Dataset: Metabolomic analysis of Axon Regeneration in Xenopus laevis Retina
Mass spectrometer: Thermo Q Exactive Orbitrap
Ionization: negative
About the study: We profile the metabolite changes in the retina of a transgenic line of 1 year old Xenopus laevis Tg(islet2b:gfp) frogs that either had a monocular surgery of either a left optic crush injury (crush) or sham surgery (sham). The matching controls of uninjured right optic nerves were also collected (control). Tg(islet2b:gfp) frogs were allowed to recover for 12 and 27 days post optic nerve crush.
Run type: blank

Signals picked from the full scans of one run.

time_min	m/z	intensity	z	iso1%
7.67	82.9528	4.1e3	-	-
7.67	92.9267	2.3e3	-	-
7.67	107.9925	2.1e3	-	-
7.69	789.2382	7.6e2	-	-
7.75	190.9276	1.3e4	-	-
7.75	137.0079	4.5e3	-	-
7.75	158.9775	4.4e3	-	-
7.75	87.6958	7.3e2	-	-
7.75	993.6223	5.0e2	-	-
7.75	442.8936	4.8e2	-	-
7.78	134.8637	2.0e4	-	-
7.83	172.0871	4.1e4	-	-
7.83	172.8669	9.2e3	-	-
7.83	158.9900	5.2e3	-	-
7.83	205.8390	2.5e3	-	-
7.83	172.9403	2.4e3	-	-
7.83	209.0674	2.2e3	-	-
7.83	330.9634	1.7e3	-	-
7.83	138.8589	1.6e3	-	-
7.83	296.8901	1.3e3	-	-
7.83	421.2264	1.2e3	-	-
7.83	249.9635	1.1e3	-	-
7.83	256.0492	1.0e3	-	-
7.83	400.9090	7.8e2	-	-
7.83	265.9505	7.7e2	-	-
7.83	214.1344	7.7e2	-	-
7.83	312.9728	6.3e2	-	-
7.83	117.0181	5.3e2	-	-
7.83	87.7000	4.7e2	-	-
7.83	305.8488	3.7e2	-	-
7.83	588.8974	3.7e2	-	-
7.85	80.9735	2.4e4	-	-
7.85	102.9555	1.1e4	-	-
7.85	82.9705	9.0e3	-	-
7.85	82.9527	5.0e3	-	-
7.85	104.9526	4.0e3	-	-
7.85	96.9588	2.0e3	-	-
7.85	240.9283	1.9e3	-	-
7.85	235.9256	1.9e3	-	-
7.85	94.9237	1.8e3	-	-
7.85	232.9441	1.5e3	-	-
7.85	162.9115	1.2e3	-	-
7.85	294.9532	1.2e3	-	-
7.85	310.9308	1.1e3	-	-
7.85	209.8331	9.5e2	-	-
7.85	186.1028	8.1e2	-	-
7.85	148.0063	7.8e2	-	-
7.85	256.9589	7.5e2	-	-
7.85	789.2571	7.2e2	-	-
7.85	362.9695	6.1e2	-	-
7.85	218.8735	5.5e2	-	-
7.85	172.8312	4.3e2	-	-
7.88	197.8891	4.8e2	-	-
7.88	156.9954	3.0e2	-	-
7.91	190.9277	4.2e4	1	3
7.91	134.8638	4.0e4	-	-
7.91	180.9722	3.7e4	1	3
7.91	170.8699	3.1e4	-	-
7.91	134.8649	2.8e4	-	-
7.91	248.9602	1.9e4	-	-
7.91	189.9308	1.8e4	-	-
7.91	208.0640	1.8e4	-	-
7.91	136.8619	1.7e4	-	-
7.91	180.8988	1.6e4	-	-
7.91	158.8457	1.4e4	-	-
7.91	158.9775	1.3e4	-	-
7.91	258.9157	1.2e4	1	7
7.91	174.9552	1.1e4	-	-
7.91	170.9433	9.4e3	-	-
7.91	129.9746	8.7e3	-	-
7.91	204.9434	8.0e3	-	-
7.91	128.9584	7.9e3	-	-
7.91	146.9375	7.8e3	-	-
7.91	316.9476	7.7e3	1	6
7.91	137.0080	7.6e3	-	-
7.91	257.9188	7.2e3	-	-
7.91	136.8608	6.9e3	-	-
7.91	127.0001	6.6e3	-	-
7.91	238.9313	6.3e3	-	-
7.91	126.8798	6.1e3	-	-
7.91	179.9018	6.1e3	-	-
7.91	210.0611	5.9e3	-	-
7.91	182.8958	5.9e3	-	-
7.91	248.8867	5.4e3	-	-
7.91	173.0904	5.3e3	-	-
7.91	326.9032	5.2e3	-	-
7.91	169.8730	4.6e3	-	-
7.91	128.8768	4.3e3	-	-
7.91	155.8731	4.1e3	-	-
7.91	242.9432	4.0e3	-	-
7.91	226.9654	3.9e3	-	-
7.91	247.8898	3.7e3	-	-
7.91	187.8602	3.7e3	-	-
7.91	142.9740	3.6e3	-	-
7.91	136.9087	3.6e3	-	-
7.91	184.8856	3.4e3	-	-
7.91	138.8590	3.4e3	-	-
7.91	203.9465	3.3e3	-	-
7.91	188.9323	3.2e3	-	-
7.91	384.9352	3.1e3	-	-
7.91	119.9457	3.1e3	-	-
7.91	228.9023	3.0e3	-	-
7.91	316.8743	2.9e3	-	-
7.91	197.8072	2.9e3	-	-
7.91	171.8701	2.9e3	-	-
7.91	181.8990	2.9e3	-	-
7.91	145.9406	2.8e3	-	-
7.91	174.8640	2.8e3	-	-
7.91	194.9145	2.7e3	-	-
7.91	194.9879	2.5e3	-	-
7.91	154.9176	2.5e3	-	-
7.91	262.9759	2.5e3	-	-
7.91	148.9486	2.4e3	-	-
7.91	168.8745	2.3e3	-	-
7.91	186.8827	2.3e3	-	-
7.91	306.9189	2.2e3	-	-
7.91	264.9342	2.0e3	-	-
7.91	154.9272	1.9e3	-	-
7.91	250.8838	1.9e3	-	-
7.91	146.9648	1.9e3	-	-
7.91	238.8578	1.9e3	-	-
7.91	172.9932	1.9e3	-	-
7.91	196.9462	1.8e3	-	-
7.91	114.9886	1.7e3	-	-
7.91	325.9062	1.7e3	-	-
7.91	195.8101	1.6e3	-	-
7.91	231.9312	1.6e3	-	-
7.91	315.8774	1.5e3	-	-
7.91	194.9235	1.5e3	-	-
7.91	206.9438	1.5e3	-	-
7.91	228.9936	1.5e3	-	-
7.91	119.0337	1.4e3	-	-
7.91	193.9259	1.4e3	-	-
7.91	249.9416	1.3e3	-	-
7.91	340.9188	1.3e3	-	-
7.91	237.8610	1.3e3	-	-
7.91	168.8353	1.3e3	-	-
7.91	232.9143	1.3e3	-	-
7.91	257.8189	1.3e3	-	-
7.91	142.8955	1.3e3	-	-
7.91	138.9057	1.2e3	-	-
7.91	178.9034	1.1e3	-	-
7.91	262.9025	1.1e3	-	-
7.91	135.9117	1.1e3	-	-
7.91	172.8292	1.1e3	-	-
7.91	216.9367	1.1e3	-	-
7.91	336.8588	1.1e3	-	-
7.91	384.8618	1.1e3	-	-
7.91	249.8870	1.1e3	-	-
7.91	374.9063	1.1e3	-	-
7.91	182.8991	1.0e3	-	-
7.91	306.8456	1.0e3	-	-
7.91	191.9281	1.0e3	-	-
7.91	271.9346	9.8e2	-	-
7.91	262.9116	8.9e2	-	-
7.91	335.8618	8.5e2	-	-
7.91	265.8509	8.5e2	-	-
7.91	130.9825	8.3e2	-	-
7.91	330.8902	7.9e2	-	-
7.91	150.9459	7.8e2	-	-
7.91	150.8855	7.7e2	-	-
7.91	466.9379	7.3e2	-	-
7.91	308.9160	7.2e2	-	-
7.91	298.8871	6.8e2	-	-
7.91	142.9950	6.4e2	-	-
7.91	87.6977	6.4e2	-	-
7.91	408.9062	6.3e2	-	-
7.91	322.8931	5.3e2	-	-
7.91	333.9380	5.3e2	-	-
7.91	156.9242	5.2e2	-	-
7.91	91.8760	5.2e2	-	-
7.91	339.9218	5.1e2	-	-
7.91	993.5824	4.5e2	-	-
7.91	374.8330	4.4e2	-	-
7.91	245.9469	4.3e2	-	-
7.93	188.9709	2.0e3	-	-
7.93	272.9315	1.7e3	-	-
7.93	157.8714	1.7e3	-	-
7.93	394.8905	1.1e3	-	-
7.93	87.6942	1.0e3	-	-
7.93	254.9166	9.5e2	-	-
7.93	118.9295	8.1e2	-	-
7.93	193.9176	7.3e2	-	-
7.93	240.8549	7.0e2	-	-
7.93	219.0963	6.8e2	-	-
7.93	244.8877	4.9e2	-	-
7.93	789.2225	4.8e2	-	-
7.93	144.8937	4.3e2	-	-
8.01	80.9735	3.6e4	-	-
8.01	105.0180	1.5e4	-	-
8.01	92.0057	1.2e4	-	-
8.01	96.9588	5.5e3	-	-
8.01	93.0066	4.9e3	-	-
8.01	92.9267	3.7e3	-	-
8.01	94.9237	2.5e3	-	-
8.01	84.9498	1.9e3	-	-
8.01	119.0337	1.8e3	-	-
8.01	96.9683	1.7e3	-	-
8.01	232.9345	1.7e3	-	-
8.01	75.0074	7.6e2	-	-
